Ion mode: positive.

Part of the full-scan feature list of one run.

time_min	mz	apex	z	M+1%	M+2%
3.67	110.020	7.8e0	-	-	-
3.68	158.970	1.0e2	-	-	-
3.68	475.154	7.1e0	-	-	-
3.69	117.937	9.1e0	-	-	-
3.70	141.966	3.7e1	-	-	-
3.70	419.194	1.6e1	-	-	-
3.70	614.215	1.0e1	-	-	-
3.71	113.965	4.7e1	-	-	-
3.72	130.969	4.9e1	-	-	-
3.74	128.957	5.1e1	-	-	-
3.74	111.020	3.3e1	-	-	-
3.74	100.511	8.1e0	-	-	-
3.75	130.973	5.0e1	-	-	-
3.76	265.161	1.1e2	-	-	-
3.76	110.018	1.2e1	-	-	-
3.77	407.157	2.6e1	-	-	-
3.77	115.970	1.3e1	-	-	-
3.79	1214.197	9.7e1	-	-	-
3.80	1164.311	2.6e1	-	-	-
3.80	652.066	1.2e1	-	-	-
3.81	680.076	7.9e1	-	-	-
3.81	158.965	6.9e1	-	-	-
3.81	924.117	1.4e1	-	-	-
3.81	113.965	3.2e1	-	-	-
3.82	115.974	9.1e0	-	-	-
3.83	113.969	5.0e1	-	-	-
3.84	635.078	6.9e1	-	-	-
3.85	1214.223	1.2e2	-	-	-
3.85	614.150	6.8e1	-	-	-
3.86	589.144	1.4e1	-	-	-
3.86	632.089	1.1e1	-	-	-
3.89	592.122	5.7e1	-	-	-
3.90	128.947	1.6e1	-	-	-
3.90	1232.274	9.1e0	-	-	-
3.91	1175.329	4.4e1	-	-	-
3.92	1277.264	5.5e1	-	-	-
3.92	561.073	8.1e0	-	-	-
3.92	209.161	8.3e1	-	-	-
3.96	179.075	2.5e1	-	-	-
3.97	622.189	8.1e0	-	-	-
3.97	177.063	2.6e1	-	-	-
3.98	130.969	4.1e1	-	-	-
3.99	158.967	8.0e1	-	-	-
3.99	113.967	5.1e1	-	-	-
4.00	111.984	1.1e1	-	-	-
4.00	411.172	8.1e0	-	-	-
4.01	111.022	3.1e1	-	-	-
4.03	128.958	4.6e1	-	-	-
4.05	664.083	4.2e1	-	-	-
4.05	603.112	4.1e1	-	-	-
4.06	618.081	8.4e1	-	-	-
4.06	664.068	4.9e1	-	-	-
4.08	700.333	1.9e1	-	-	-
4.08	114.973	8.1e0	-	-	-
4.08	158.969	7.0e1	-	-	-
4.08	613.177	3.1e1	-	-	-
4.09	113.966	4.5e1	-	-	-
4.09	549.122	1.2e1	-	-	-
4.11	158.965	7.9e1	-	-	-
4.12	151.043	7.9e1	-	-	-
4.14	141.962	3.5e1	-	-	-
4.14	660.102	2.5e1	-	-	-
4.15	593.136	6.2e1	-	-	-
4.15	445.113	5.1e1	-	-	-
4.15	564.207	2.5e1	-	-	-
4.17	664.078	7.7e1	-	-	-
4.17	567.749	4.9e1	-	-	-
4.17	143.962	6.5e0	-	-	-
4.18	159.100	3.2e1	-	-	-
4.19	181.056	7.3e1	-	-	-
4.19	524.169	7.1e0	-	-	-
4.20	130.971	5.3e1	-	-	-
4.21	111.021	2.9e1	-	-	-
4.22	634.230	6.5e1	-	-	-
4.23	655.185	4.4e1	-	-	-
4.25	331.175	3.8e1	-	-	-
4.28	1211.302	1.1e2	-	-	-
4.28	1837.305	7.0e1	-	-	-
4.29	633.135	6.4e1	-	-	-
4.29	435.238	1.8e1	-	-	-
4.30	536.241	7.3e1	-	-	-
4.30	1212.323	6.6e1	-	-	-
4.30	114.071	1.9e1	-	-	-
4.30	339.079	3.1e1	-	-	-
4.30	141.963	3.0e1	-	-	-
4.30	621.614	1.5e1	-	-	-
4.31	143.111	1.2e1	-	-	-
4.31	100.505	6.1e0	-	-	-
4.32	186.956	1.8e1	-	-	-
4.33	611.178	8.4e1	-	-	-
4.33	112.962	6.1e0	-	-	-
4.35	158.968	9.6e1	-	-	-
4.35	145.934	1.3e1	-	-	-
4.36	130.968	4.0e1	-	-	-
4.36	114.975	9.6e0	-	-	-
4.37	105.036	6.6e1	-	-	-
4.37	113.964	4.5e1	-	-	-
4.38	814.158	1.3e1	-	-	-
4.40	577.163	3.3e1	-	-	-
4.41	841.141	6.4e1	-	-	-
